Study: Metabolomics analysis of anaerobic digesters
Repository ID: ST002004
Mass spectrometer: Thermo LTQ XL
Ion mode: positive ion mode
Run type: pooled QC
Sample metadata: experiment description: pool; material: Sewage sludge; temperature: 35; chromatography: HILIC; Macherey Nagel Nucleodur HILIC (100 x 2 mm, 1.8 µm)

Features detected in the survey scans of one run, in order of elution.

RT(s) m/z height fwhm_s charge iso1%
264 363.166 8.6e3 6 - -
265 64.015 1.9e5 5 - -
265 126.066 1.9e4 6 - -
265 114.091 1.5e4 12 - -
266 145.097 1.2e4 31 - -
267 162.946 2.0e4 27 - -
267 274.267 1.4e4 15 - -
268 59.060 2.7e5 6 - -
268 137.043 1.3e4 14 - -
269 276.280 1.4e4 30 - -
271 60.044 3.4e5 6 - -
271 344.228 9.8e3 15 - -
272 60.044 3.2e5 5 - -
274 118.086 1.7e4 6 - -
275 124.087 1.1e4 3 - -
275 371.298 9.8e3 19 - -
276 60.044 3.6e5 8 - -
278 69.044 1.4e5 53 - -
278 258.242 2.2e4 79 - -
279 144.982 4.3e5 7 - -
279 59.060 3.1e5 13 1 1
279 64.015 2.7e5 13 1 2
279 164.110 2.3e5 21 1 5
279 213.054 9.2e3 37 - -
280 547.402 8.2e3 9 - -
281 112.050 1.6e5 6 - -
281 142.016 6.0e4 66 - -
281 166.072 1.6e4 40 - -
281 433.283 9.5e3 20 - -
282 59.060 2.7e5 4 - -
282 516.247 1.1e4 9 - -
283 284.222 8.3e3 9 - -
284 268.097 1.4e4 12 - -
284 80.993 1.0e4 14 - -
285 152.056 3.9e4 7 - -
285 143.081 1.1e4 38 - -
286 515.243 2.6e4 15 - -
287 112.050 3.5e5 6 - -
287 159.043 1.2e5 46 - -
287 269.080 3.4e4 61 - -
287 179.972 2.0e4 21 - -
287 60.044 3.6e5 13 - -
287 59.060 3.4e5 7 - -
287 287.117 9.3e4 129 - -
287 118.086 2.2e4 18 - -
287 152.959 1.3e4 5 - -
287 96.921 1.2e4 15 - -
289 386.238 2.4e4 50 - -
290 88.075 2.7e5 8 - -
290 276.281 1.6e4 23 - -
291 146.980 1.7e5 37 - -
292 414.321 3.0e4 223 - -
292 136.061 1.8e4 27 - -
292 163.017 1.3e4 21 - -
293 370.295 2.8e4 122 - -
293 268.098 1.1e4 7 - -
294 88.075 2.9e5 3 - -
294 152.056 7.3e4 9 - -
294 288.117 1.2e4 27 - -
294 199.038 1.1e4 6 - -
294 251.077 1.1e4 8 - -
295 64.015 1.8e5 4 - -
297 274.279 2.7e4 10 - -
297 274.267 2.2e4 16 - -
297 286.120 1.6e4 17 - -
297 286.107 9.3e3 5 - -
298 404.249 1.4e4 45 - -
298 60.044 3.2e5 5 - -
298 288.110 5.0e4 148 - -
298 207.159 9.2e3 40 - -
298 453.209 9.0e3 40 - -
299 161.092 1.3e4 23 - -
300 165.113 1.4e4 21 - -
300 284.222 8.2e3 29 - -
301 64.015 2.2e5 7 - -
301 274.259 1.1e4 9 - -
302 152.959 1.1e4 15 - -
302 279.159 1.1e4 18 - -
302 325.072 8.9e3 29 - -
303 177.032 3.7e4 65 - -
303 118.086 2.9e4 27 - -
303 175.107 1.5e4 14 - -
304 59.060 3.8e5 4 - -
304 60.044 3.6e5 5 - -
304 432.280 4.9e4 30 - -
304 372.347 1.3e4 8 - -
304 198.922 1.0e4 22 - -
305 152.056 3.4e5 6 - -
306 164.110 3.1e5 15 - -
308 59.060 3.2e5 5 - -
308 274.267 2.6e4 10 1 25
309 274.266 3.2e4 10 1 21
309 286.106 1.1e4 35 - -
309 113.047 1.0e4 15 - -
309 228.092 9.5e3 11 - -
309 103.955 1.6e4 27 - -
309 105.042 9.8e3 19 - -
311 59.060 3.5e5 5 1 2
311 88.075 2.4e5 10 1 2
311 294.154 1.0e4 22 - -
